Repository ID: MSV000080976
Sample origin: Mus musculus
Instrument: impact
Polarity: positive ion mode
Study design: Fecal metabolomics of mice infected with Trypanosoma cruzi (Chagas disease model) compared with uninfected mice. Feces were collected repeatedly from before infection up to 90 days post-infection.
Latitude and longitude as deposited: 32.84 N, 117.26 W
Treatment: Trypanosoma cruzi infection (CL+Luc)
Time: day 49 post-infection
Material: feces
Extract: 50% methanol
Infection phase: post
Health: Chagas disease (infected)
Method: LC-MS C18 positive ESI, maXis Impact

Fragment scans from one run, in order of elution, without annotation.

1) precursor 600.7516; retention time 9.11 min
strong (>30%): 117.095 447.296 505.336 175.134 115.078 389.252 99.084 349.187 87.049 177.113 133.092 157.124 581.348
medium (5-30%): 523.313 563.370 313.197 541.353 363.201 465.266 407.224 448.306 582.350 390.259 479.282

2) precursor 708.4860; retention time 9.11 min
strong (>30%): 117.094 706.970 706.473 175.137 649.102 706.759 157.126 706.420 87.049 133.089 115.079 389.249 233.177
medium (5-30%): 144.081 108.090 648.754 705.450 621.417 505.333 99.084 654.098 679.462 166.094 693.450 177.116 157.104 447.287 649.766

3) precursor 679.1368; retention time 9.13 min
strong (>30%): 175.135 117.094 676.432 133.089 157.127 447.288 233.178 115.078 389.254 177.115 677.412 677.452 505.327 99.084 676.094 144.080 676.192 419.259 624.416
medium (5-30%): 677.081 675.926 87.048 563.380 89.063 393.209 621.418 166.093 363.202

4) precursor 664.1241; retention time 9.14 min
strong (>30%): 117.094 447.292 87.048 175.136 177.116 133.089 609.414 89.063 609.753 389.255 115.078 662.443
medium (5-30%): 661.425 662.084 99.085 661.752 505.336 625.378 637.420 653.416 421.235 233.180 639.393 477.304 389.223 655.395 157.124 108.087

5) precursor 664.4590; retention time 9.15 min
strong (>30%): 117.096 175.137 609.751 133.089 89.064 609.413 662.422 157.125 661.411 447.292 661.747 233.176 505.315 115.078 481.266 655.391 539.301 99.084 87.048
medium (5-30%): 662.093 389.251 177.115 437.242 469.270 551.334 639.398 610.085

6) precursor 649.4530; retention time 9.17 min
strong (>30%): 117.095 647.078 115.079 175.135 647.415 87.047 99.083 133.089 89.063 389.247 177.114 646.743 435.259 611.366 563.362 233.177 505.332 437.236 507.317
medium (5-30%): 157.125 405.244 313.200 623.401 108.091 157.108 363.198 144.080 447.292

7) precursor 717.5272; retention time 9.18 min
strong (>30%): 447.293 117.094 389.253 563.377 175.136 505.335 621.421 679.463 664.440 233.177 186.128 331.209
medium (5-30%): 157.108 371.242 157.125 99.084 313.199 680.467 506.335 664.101 564.384 115.080 390.256 448.298 622.422 133.090 87.048 445.281

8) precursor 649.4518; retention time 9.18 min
strong (>30%): 117.094 175.136 437.238 89.063 647.423 447.295 115.078 133.089 177.115 99.084 647.078 553.318 389.250 157.127 433.281 505.339 393.206
medium (5-30%): 495.275 144.083 595.371 233.176 563.363 186.126 621.410 646.744

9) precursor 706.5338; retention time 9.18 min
strong (>30%): 703.455 703.123 703.791 649.429 702.788
medium (5-30%): 175.136 117.095 157.125 704.127 108.090 99.084 115.079 649.770 87.048 233.177 137.110 650.102 704.461 101.101 79.068 89.063 133.088
weak (<5%): 650.420 173.119 184.077

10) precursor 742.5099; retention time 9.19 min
strong (>30%): 117.094 447.292 133.089 175.135 177.115 99.085 505.337 433.273 599.427 87.049 688.112 157.126 389.254 688.450 467.311 115.077 737.497
medium (5-30%): 438.290 739.482 491.310 525.352 233.180 563.375 682.789 607.401 683.123 89.063 665.441

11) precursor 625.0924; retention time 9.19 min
strong (>30%): 622.029
medium (5-30%): 623.034 540.004
weak (<5%): 117.095 477.989 115.078

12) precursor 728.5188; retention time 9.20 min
strong (>30%): 117.094 389.250 447.293 175.135 505.335 726.799 621.416 157.124 563.375 233.177 115.079 679.463 108.089 157.108 137.111 186.128 87.047 133.088
medium (5-30%): 99.083 673.773 673.443 331.210 674.108 313.199 725.470 506.341 177.117 668.117

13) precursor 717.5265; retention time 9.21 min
strong (>30%): 389.253 505.337 447.294 117.095 563.380 175.136 713.802 621.421 679.462 233.176 157.107 714.138 331.208 448.299 664.102
medium (5-30%): 99.084 313.199 115.078 186.127 133.089 622.421 157.125 506.335 680.463 390.256 664.437 177.119 714.471

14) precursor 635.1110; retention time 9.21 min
strong (>30%): 632.408 632.158 117.094 633.150 631.913 632.664 133.090 99.084 177.116 447.294 157.125 115.078 87.047 505.334
medium (5-30%): 389.251 175.135 313.200 632.737 233.180 625.381 621.417 89.064 393.215 407.230 349.184 361.223 567.337 451.257

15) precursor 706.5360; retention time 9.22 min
strong (>30%): 703.456 703.120 117.094 703.789 108.090 175.135 157.125 649.434
medium (5-30%): 649.762 115.079 87.048 137.110 99.085 133.089 650.095 233.177 702.789 704.129 89.063 650.431 704.469 177.116 166.130 101.099 234.180 363.199 446.277 664.443

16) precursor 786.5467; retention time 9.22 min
strong (>30%): 727.816 728.148 727.482 117.094 175.137 728.482
medium (5-30%): 447.293 389.247 99.083 233.176 767.520 563.378 186.127 651.434 505.336 419.263 157.124 447.263 621.407 593.383 758.023 477.302 115.078 505.306 737.468 424.272 679.459 487.330

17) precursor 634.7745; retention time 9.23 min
strong (>30%): 632.161 632.411 631.904 117.095 87.048 175.135 99.085 447.291 389.252
medium (5-30%): 632.662 505.335 157.125 115.079 393.211 108.088 133.089 567.335 177.114 625.382 563.374 633.156 621.417 349.182 233.176 509.290 451.249 331.210 89.064

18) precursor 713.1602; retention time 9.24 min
strong (>30%): 117.094 175.135 389.248 563.374 447.290 115.079 679.461 233.179 133.090 505.330 99.085 621.416 87.048 157.125 653.775 658.763 561.358 371.241 313.202 659.096
medium (5-30%): 177.116 695.462 166.093 710.454 711.436 710.114 331.211 658.119

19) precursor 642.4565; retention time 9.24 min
strong (>30%): 639.410 639.745 117.094 389.252 640.422 640.083 447.293 175.135 115.079 505.335 157.127
medium (5-30%): 393.212 563.380 133.089 469.290 233.175 99.085 157.105 625.382 621.416 411.250 382.227 87.048 620.413 331.211 640.747 371.238 433.274

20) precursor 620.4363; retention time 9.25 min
strong (>30%): 117.095 540.008 175.135 99.084 523.307 389.248 87.048 157.126 133.088 617.386 558.016 581.347 407.229 115.079 465.268 447.294 477.993 505.334 89.063
medium (5-30%): 617.723 393.973 563.380 455.991 233.177 331.214 541.004

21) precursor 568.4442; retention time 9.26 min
strong (>30%): 145.103 566.037 566.371 476.366 159.120 133.104 157.104 119.089 175.150 209.135 173.135 197.135 171.119 147.121 135.120 566.704 183.120 211.150 185.137 195.120 187.152 131.087 143.088 107.089
medium (5-30%): 199.149 105.072 477.371 201.165

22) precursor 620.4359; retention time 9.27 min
strong (>30%): 540.007 117.094 175.136 447.293 157.126 389.254 523.307 505.339 558.016 581.348 99.084
medium (5-30%): 87.048 477.994 233.175 108.090 349.185 133.090 89.064 455.990 407.228 331.211 313.201 421.240 617.392 563.377

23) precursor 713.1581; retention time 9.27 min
strong (>30%): 117.094 175.136 133.088 447.286 505.330 99.084 658.774 563.380 115.079 177.115 144.080 166.094 233.175 710.112 679.457 653.441 389.254 87.049 659.430 437.233
medium (5-30%): 709.466 621.415 157.126 659.768 593.382 331.209 658.122 653.773

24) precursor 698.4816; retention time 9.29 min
strong (>30%): 696.465 696.220 117.094 695.442 175.135 133.091 695.966 696.728 233.177 99.083 695.774 157.125 89.063 115.078 696.118 349.185 447.294
medium (5-30%): 305.155 644.092 505.330 393.210 177.116 644.416 683.435 696.969 108.089 563.377 389.249

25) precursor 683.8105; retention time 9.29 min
strong (>30%): 117.094 681.433 680.764 175.136 89.064 681.101 115.078 177.114 108.089 157.126 133.089 377.216 681.722 628.766 389.250 463.290 99.086 680.454 505.333 447.299
medium (5-30%): 629.094 620.410 233.175 363.194 144.079 349.189 393.211 629.431

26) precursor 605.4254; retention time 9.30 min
strong (>30%): 117.095 175.136 447.293 389.250 505.331 87.049 537.329 603.417 363.202 115.079 186.129 563.380 99.086 595.367 108.088 421.244 177.116
medium (5-30%): 479.282 432.272 157.120 89.064 371.244 490.313 487.326 429.286 593.373

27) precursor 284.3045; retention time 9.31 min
strong (>30%): 84.085 266.285 83.089 98.102

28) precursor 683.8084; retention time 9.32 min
strong (>30%): 117.095 175.136 157.125 680.762 681.436 99.084 133.089 233.177 447.290 177.113 89.064 629.095 629.422 628.760 505.335 393.214 681.097 629.757 87.051 331.208 667.424 389.251 630.075 669.409 563.375 108.090 521.335 655.403

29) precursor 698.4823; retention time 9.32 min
strong (>30%): 696.468 696.221 695.969 696.722 117.093 133.089 175.136 115.079 696.971 157.123 389.252 505.339 695.459 644.083 447.289 563.379 643.438 87.048 233.176 99.083
medium (5-30%): 89.063 177.118 108.090 696.115 549.360 239.155 390.254 639.406

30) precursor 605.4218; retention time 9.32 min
strong (>30%): 117.093 175.136 389.254 505.339 447.291 108.089 432.266 479.283 563.372 133.089
medium (5-30%): 461.296 331.208 313.201 87.049 115.080 603.414 177.116 157.127 595.363 537.329 151.090 493.305 435.259 89.065 99.083 490.311 377.222 305.159

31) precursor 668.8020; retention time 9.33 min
strong (>30%): 117.095 133.090 175.135 666.426 87.048 115.079 99.084 389.251 666.756 177.115 449.274 89.064 233.175 666.091 349.185 505.330
medium (5-30%): 447.256 447.289 435.253 391.233 157.124 667.091 405.242 479.292 461.289

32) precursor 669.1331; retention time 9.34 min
strong (>30%): 117.094 133.090 87.048 666.421 99.083 447.293 666.090 157.125 115.079 177.116 89.063 175.135 666.753
medium (5-30%): 389.254 495.280 563.371 391.237 463.288 667.096 389.218 449.271 81.035 421.241 505.318 410.254 393.211

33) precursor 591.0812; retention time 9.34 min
strong (>30%): 588.133 447.293 505.335 157.126 588.381 117.095 175.133 377.216 87.049 587.882 435.260 389.256 133.088 108.091 313.201 233.179
medium (5-30%): 588.633 115.079 186.126 331.208 99.082 177.117 565.365 429.290 493.305 588.876 589.417 197.118

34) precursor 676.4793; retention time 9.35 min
strong (>30%): 673.770 673.436 674.104 117.094
medium (5-30%): 654.439 674.438 175.135 447.296 133.090 674.771 115.079 505.333 654.775 87.047 563.383 157.123 108.089 99.083 654.100 233.178 389.252 375.225 437.232 620.082 607.388 144.081 177.116 432.266

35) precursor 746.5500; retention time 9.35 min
strong (>30%): 744.847 505.334 117.095 447.294 175.136
medium (5-30%): 389.253 563.378 621.420 679.462 157.125 737.502 331.209 233.177 157.107 186.127 99.084 313.200 564.381 622.422 448.303 506.336 115.078 680.468 738.502 371.242 742.822 503.317 487.325

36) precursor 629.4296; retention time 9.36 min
strong (>30%): 117.094 175.137 108.090 157.125 505.329 447.291 389.253 87.048 610.075 313.200 89.064 605.403 371.246 357.072 133.090 115.079 605.731 610.404
medium (5-30%): 377.184 99.085 563.379 621.410 284.821 449.239 410.249 555.865 177.117 390.257

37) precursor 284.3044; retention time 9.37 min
strong (>30%): 266.286 84.085 83.090 70.070 267.289
medium (5-30%): 69.074 98.100 97.103 95.088 85.104 81.077 252.272

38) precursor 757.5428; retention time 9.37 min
strong (>30%): 117.095 447.293 175.135 505.334 698.462 679.457 563.377 621.418 389.255 698.127 157.125 133.089 233.177 698.798 737.508 99.083
medium (5-30%): 506.336 87.048 186.128 331.208 115.080 680.459 755.474 215.157

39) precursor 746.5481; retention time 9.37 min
strong (>30%): 744.848 447.294 117.094 563.378 505.336 389.252 175.136 621.417
medium (5-30%): 679.462 737.503 233.178 331.210 157.106 99.084 157.124 506.336 448.292 115.079 622.423 313.201 564.379 738.504 186.127 680.464 390.253 503.322 693.119 371.240

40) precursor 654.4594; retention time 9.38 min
strong (>30%): 117.095 99.083 115.078 175.133 563.377 157.125 389.247 87.049 177.115 133.089 651.744 393.209 233.176 447.290 505.326 108.089 89.063 509.293 371.240 349.184 363.201 313.202 451.247 651.418 652.084 433.276 396.243 417.265

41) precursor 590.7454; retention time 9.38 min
strong (>30%): 117.094 447.295 389.254 99.085 588.385 103.044 175.135 587.873 505.336 588.130 587.556 588.628 331.211 233.177 371.240
medium (5-30%): 115.079 453.281 87.047 409.266 424.756 133.091 313.198 435.258 395.245 563.376 429.284

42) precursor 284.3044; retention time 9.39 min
strong (>30%): 266.285 84.085 83.090 70.070
medium (5-30%): 69.076 98.099 93.075 238.257 266.231

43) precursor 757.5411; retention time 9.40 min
strong (>30%): 447.296 117.094 563.378 175.136 505.336 621.418 389.249 186.127 99.084 233.178 737.502 157.125 679.460 732.154 133.090 698.132 732.486 313.201 108.090
medium (5-30%): 157.108 698.461 87.048 702.476 115.079 496.327 215.149 390.258 331.211

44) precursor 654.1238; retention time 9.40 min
strong (>30%): 117.093 175.136 505.335 447.293 389.249 157.126 99.083 115.079 451.253 393.208 567.335 349.189
medium (5-30%): 108.089 509.294 133.089 621.422 331.209 625.383 563.377 448.294 407.227 651.408

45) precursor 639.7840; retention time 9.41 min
strong (>30%): 117.094 637.425 637.680 175.135 637.930 133.089 447.291 87.048 636.737 638.186 389.255 636.415 407.227
medium (5-30%): 157.125 99.084 115.078 108.089 621.419 637.063 233.180 505.336 563.374 349.188 636.668 636.162 89.063 461.283 419.261

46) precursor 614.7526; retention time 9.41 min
strong (>30%): 117.095 115.079 447.294 99.084 175.137 389.253 177.119 313.198 505.340 233.177 133.090 611.415 595.742 89.064 87.049 331.214 611.917 405.208 595.407
medium (5-30%): 157.129 446.288 563.354 108.088 425.259 417.251 463.292 424.779 491.310

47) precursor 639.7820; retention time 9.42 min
strong (>30%): 117.094 175.136 637.932 637.426 637.682 447.295 99.084 115.079 87.048 505.335 108.089 157.125 133.090 233.175 349.184 636.419 581.353
medium (5-30%): 621.417 389.254 407.231 563.380 523.309 371.241 89.062 582.354 433.277 461.278 391.230

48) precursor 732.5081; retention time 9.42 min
strong (>30%): 117.094 175.136 554.514 115.079 108.089 282.281 99.084 572.525 728.996 729.493 157.125 233.176 87.049 133.088 447.298
medium (5-30%): 505.329 137.111 389.251 678.110 555.521 89.063 672.791 563.373 678.444 729.247 678.778 177.116 264.274

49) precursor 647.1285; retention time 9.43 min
strong (>30%): 644.420 644.086 117.094 389.248 644.758 447.287 505.332 563.370 175.135
medium (5-30%): 645.086 476.300 133.090 87.049 349.185 621.418 157.125 99.084 639.401 465.265 418.257 624.744 115.079 534.341 233.178 89.063 313.197 476.800 331.209

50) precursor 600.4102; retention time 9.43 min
strong (>30%): 389.250 117.095 447.293 175.133 99.083 563.378 448.294 313.198 157.125 115.079 505.333
medium (5-30%): 87.048 79.070 151.091 424.256 580.722 581.063 177.119 453.293 598.890 157.108 387.233 197.114 186.127 506.337

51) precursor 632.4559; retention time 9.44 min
strong (>30%): 629.745 630.081 629.412 117.094 630.413
medium (5-30%): 175.135 447.296 115.078 157.124 99.084 389.257 483.304 505.334 133.090 630.744 87.048 512.326 177.114 313.197 621.417 233.179 454.285 89.063 425.266 108.090 409.271 396.245 563.380
